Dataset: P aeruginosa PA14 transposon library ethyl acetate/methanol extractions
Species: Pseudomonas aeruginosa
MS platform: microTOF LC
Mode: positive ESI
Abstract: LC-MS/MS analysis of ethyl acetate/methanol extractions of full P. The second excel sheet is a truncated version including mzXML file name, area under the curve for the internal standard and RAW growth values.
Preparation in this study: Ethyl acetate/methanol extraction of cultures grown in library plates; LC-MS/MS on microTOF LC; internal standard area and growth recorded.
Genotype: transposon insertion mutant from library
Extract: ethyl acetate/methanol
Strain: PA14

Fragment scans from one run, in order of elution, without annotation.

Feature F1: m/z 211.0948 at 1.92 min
127.065(5)|146.055(4)|152.047(5)|156.074(4)|168.067(52)|169.071(7)|170.074(4)|179.058(14)|180.064(6)|183.093(16)|184.089(5)|193.069(5)|194.133(4)|196.062(16)|197.071(100)|197.953(3)|198.076(33)|199.795(3)

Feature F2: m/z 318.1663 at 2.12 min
120.079(18)|125.071(14)|147.119(13)|153.101(21)|155.080(10)|156.066(11)|163.090(11)|177.065(12)|181.096(12)|199.120(15)|205.969(10)|214.098(10)|222.127(12)|227.116(44)|228.114(10)|234.102(13)|244.165(29)|255.109(19)|262.064(10)|300.169(100)|301.176(25)|310.142(13)

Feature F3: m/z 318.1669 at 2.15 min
70.061(18)|84.078(30)|120.079(13)|125.072(27)|140.028(11)|140.992(13)|147.106(17)|151.089(22)|153.105(14)|181.099(13)|183.087(13)|196.074(11)|199.120(12)|217.133(29)|227.118(54)|244.168(47)|254.115(14)|255.108(36)|274.125(12)|283.133(15)|300.168(100)|301.168(34)

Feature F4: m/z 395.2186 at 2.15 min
70.064(13)|83.061(9)|84.039(10)|86.091(15)|110.070(88)|139.062(9)|155.092(46)|187.102(9)|199.108(11)|212.153(12)|217.120(100)|218.116(12)|225.149(11)|248.115(17)|249.102(51)|250.099(18)|266.125(67)|328.143(15)|339.200(9)|345.163(11)|346.147(10)|363.175(14)

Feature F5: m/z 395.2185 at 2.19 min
70.059(9)|110.071(100)|111.070(10)|155.089(39)|162.095(10)|168.098(10)|181.094(10)|194.115(9)|208.104(10)|217.117(46)|220.111(9)|235.122(9)|244.152(14)|248.115(8)|249.098(43)|266.123(59)|267.126(9)|276.170(10)|286.126(8)|300.148(9)|314.165(12)|339.200(11)

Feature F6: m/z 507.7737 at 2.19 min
110.072(37)|163.087(22)|181.102(29)|191.079(34)|208.111(44)|213.119(17)|217.118(100)|218.114(27)|220.118(19)|235.120(18)|249.095(18)|266.125(57)|314.170(49)|315.185(23)|328.176(18)|328.685(24)|345.170(43)|346.162(39)|363.188(35)|445.216(19)|446.227(18)|474.210(66)

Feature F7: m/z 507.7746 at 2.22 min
70.060(27)|110.069(29)|155.090(43)|183.147(20)|191.077(36)|208.108(34)|217.115(100)|226.118(31)|235.119(27)|237.117(38)|266.125(59)|267.123(25)|278.118(20)|314.169(92)|327.155(27)|328.185(27)|345.164(30)|346.155(28)|363.173(45)|446.206(30)|473.221(39)|474.211(61)

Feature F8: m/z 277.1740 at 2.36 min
70.063(42)|72.081(13)|84.044(26)|86.095(25)|98.061(13)|130.051(16)|137.070(11)|142.120(8)|151.121(11)|165.136(10)|169.134(27)|181.139(8)|183.149(100)|194.126(9)|196.056(9)|197.127(19)|211.147(53)|227.107(23)|229.165(7)|244.121(10)|264.209(16)|265.198(15)

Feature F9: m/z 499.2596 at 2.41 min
102.051(16)|110.065(10)|158.079(12)|166.055(11)|181.099(18)|200.102(11)|201.113(11)|217.118(100)|253.070(11)|259.101(17)|268.132(12)|272.134(18)|284.146(11)|315.163(14)|346.151(38)|363.174(27)|416.211(11)|446.212(23)|447.219(17)|466.211(11)|474.211(46)|475.216(24)

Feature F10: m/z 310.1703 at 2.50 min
70.063(19)|84.079(30)|104.052(18)|120.081(36)|121.091(9)|125.076(8)|127.051(8)|130.093(7)|147.111(34)|173.060(8)|177.049(7)|199.134(10)|201.140(7)|209.126(21)|217.133(47)|226.157(20)|227.143(12)|244.163(100)|245.169(12)|300.177(13)|301.177(11)|304.160(8)

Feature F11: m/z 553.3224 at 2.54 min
125.071(13)|132.123(11)|133.055(11)|184.107(40)|185.111(11)|211.143(33)|212.103(57)|213.116(19)|229.155(100)|230.117(53)|231.120(18)|245.110(21)|267.131(12)|292.218(11)|308.152(13)|309.145(39)|325.192(11)|326.169(25)|344.182(11)|349.202(12)|440.253(32)|441.253(16)

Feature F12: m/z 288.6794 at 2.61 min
86.094(9)|107.063(8)|110.071(100)|111.077(20)|116.069(28)|132.064(11)|149.090(6)|162.128(7)|166.121(8)|178.059(9)|178.133(77)|179.133(8)|182.114(6)|183.078(9)|186.092(6)|188.115(13)|196.074(6)|220.152(8)|223.154(49)|224.158(11)|251.147(24)|257.152(7)

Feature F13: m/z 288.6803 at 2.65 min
70.064(17)|93.039(6)|110.069(100)|116.065(25)|117.073(15)|135.091(5)|138.064(15)|170.087(5)|171.103(8)|178.132(57)|179.129(5)|185.154(8)|188.118(7)|206.179(5)|207.141(6)|223.150(44)|224.155(31)|234.141(6)|250.157(6)|251.152(32)|251.237(5)|252.158(6)

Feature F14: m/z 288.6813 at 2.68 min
70.064(6)|83.055(4)|93.045(5)|110.071(100)|116.070(12)|138.064(4)|178.133(44)|179.134(10)|223.155(37)|224.161(9)|251.147(27)

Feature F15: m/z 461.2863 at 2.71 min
70.066(11)|133.106(7)|162.054(10)|166.088(8)|167.127(8)|169.135(49)|173.118(8)|197.131(22)|198.127(8)|205.073(9)|206.097(8)|246.151(8)|251.127(7)|263.139(100)|264.144(16)|265.124(10)|284.124(8)|360.191(95)|361.187(32)|362.184(18)|383.237(8)|461.283(11)

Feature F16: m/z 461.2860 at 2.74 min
110.065(7)|120.080(9)|126.054(8)|159.094(7)|166.080(8)|169.137(13)|170.054(7)|172.147(7)|187.085(7)|195.102(7)|197.126(13)|198.132(10)|229.152(14)|263.134(87)|264.138(11)|282.119(13)|329.119(10)|342.174(11)|348.190(8)|360.187(100)|361.203(17)|413.057(9)

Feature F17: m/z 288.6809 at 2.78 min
70.063(9)|82.047(5)|83.055(6)|86.095(8)|101.024(5)|110.070(100)|116.069(19)|119.048(4)|132.049(5)|137.070(4)|150.112(4)|167.157(4)|178.133(54)|179.135(5)|181.097(7)|190.105(6)|206.127(8)|207.140(6)|223.157(18)|224.149(8)|233.135(5)|251.148(15)

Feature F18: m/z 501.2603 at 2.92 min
70.063(27)|127.084(11)|136.074(14)|155.080(20)|183.147(37)|204.141(13)|213.085(26)|217.130(22)|230.113(100)|231.118(15)|233.125(9)|234.122(11)|240.170(18)|252.136(29)|261.128(18)|273.123(9)|313.095(10)|337.225(45)|338.229(11)|365.226(11)|387.203(10)|477.244(15)

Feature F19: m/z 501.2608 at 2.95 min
70.063(16)|119.048(8)|120.083(9)|127.081(15)|155.082(19)|183.146(17)|213.086(30)|217.134(16)|229.102(10)|230.114(100)|231.115(14)|233.124(21)|245.128(13)|252.141(10)|257.128(8)|261.124(14)|262.129(10)|301.191(11)|337.222(33)|365.219(13)|371.201(9)|408.196(10)

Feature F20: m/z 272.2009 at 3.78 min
103.052(6)|145.055(7)|159.068(14)|169.182(8)|172.074(20)|173.079(9)|175.061(5)|178.064(5)|179.056(18)|180.064(12)|182.053(8)|184.076(22)|185.083(30)|186.080(9)|199.093(6)|206.047(9)|207.059(6)|214.088(8)|224.060(13)|260.135(8)|270.188(38)|272.200(100)

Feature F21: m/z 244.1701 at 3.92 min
118.069(5)|158.071(5)|159.069(48)|160.072(4)|168.081(4)|172.076(19)|174.092(4)|175.067(4)|184.075(16)|185.084(6)|186.087(6)|196.092(5)|211.948(6)|229.020(8)|242.152(16)|244.167(100)

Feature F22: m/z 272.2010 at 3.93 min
118.061(10)|132.071(6)|158.060(11)|159.068(47)|162.054(6)|168.032(8)|172.076(14)|173.085(7)|177.040(7)|183.069(9)|184.074(33)|185.082(37)|186.092(7)|198.095(13)|200.102(10)|200.950(11)|225.168(7)|241.087(6)|244.135(9)|255.071(8)|270.187(40)|272.201(100)

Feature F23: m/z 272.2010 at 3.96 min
120.044(4)|156.074(5)|158.926(3)|159.069(39)|160.077(18)|170.060(7)|171.170(5)|172.073(21)|173.076(6)|175.061(8)|184.076(23)|185.089(14)|186.087(8)|188.075(3)|198.096(4)|200.102(4)|219.088(7)|227.123(6)|249.201(5)|270.184(44)|272.200(100)

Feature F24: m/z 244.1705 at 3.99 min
145.055(5)|146.055(12)|153.070(5)|157.102(5)|158.063(6)|159.068(48)|160.069(11)|161.074(4)|168.081(6)|169.091(4)|172.076(19)|175.062(16)|184.074(31)|185.087(14)|186.090(7)|187.093(4)|188.071(5)|190.083(6)|198.132(4)|219.900(8)|242.151(19)|244.169(100)

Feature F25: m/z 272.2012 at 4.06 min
128.044(4)|130.059(3)|139.054(3)|158.047(3)|159.066(43)|160.070(7)|170.069(3)|172.074(25)|173.075(5)|174.082(3)|175.061(6)|177.040(3)|178.054(3)|184.074(14)|185.079(16)|186.085(4)|187.049(3)|188.071(7)|198.091(6)|200.111(4)|270.186(34)|272.200(100)

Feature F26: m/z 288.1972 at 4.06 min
133.047(11)|159.065(13)|162.060(13)|172.069(9)|174.084(7)|175.061(45)|176.067(15)|177.065(8)|184.071(22)|186.082(12)|189.077(10)|198.099(17)|200.075(10)|201.909(9)|202.081(9)|215.967(7)|224.145(12)|242.157(11)|243.160(9)|282.857(7)|286.183(13)|288.197(100)

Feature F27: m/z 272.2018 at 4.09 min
158.055(4)|159.069(22)|160.016(3)|160.071(5)|162.053(4)|171.103(3)|172.075(10)|173.084(4)|174.092(3)|175.056(4)|177.040(3)|178.136(4)|183.070(4)|184.075(29)|185.080(13)|186.092(5)|188.062(5)|189.077(8)|214.118(5)|256.090(3)|270.187(36)|272.200(100)

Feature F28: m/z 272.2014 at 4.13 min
116.049(2)|130.065(3)|146.053(3)|158.066(2)|159.069(25)|160.069(2)|161.074(3)|168.082(3)|172.075(22)|173.080(4)|174.059(2)|180.038(2)|184.074(14)|185.083(11)|186.083(5)|188.074(2)|199.078(2)|212.060(2)|228.220(3)|252.199(3)|270.186(34)|272.200(100)

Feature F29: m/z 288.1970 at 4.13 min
143.089(7)|144.036(11)|146.055(10)|158.054(7)|159.068(27)|161.147(7)|172.072(8)|175.061(19)|179.047(7)|184.077(12)|185.077(8)|186.064(7)|187.050(10)|188.071(13)|197.082(9)|198.094(7)|215.125(8)|223.155(7)|226.126(7)|249.181(7)|286.180(16)|288.196(100)

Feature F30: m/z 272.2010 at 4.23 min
96.070(3)|147.074(3)|158.058(6)|159.066(59)|160.072(14)|162.053(6)|168.086(4)|172.076(27)|173.080(5)|174.059(4)|175.060(9)|184.073(37)|185.077(34)|186.088(10)|188.070(15)|189.077(7)|198.093(6)|199.093(4)|230.169(4)|247.112(4)|270.185(64)|272.200(100)
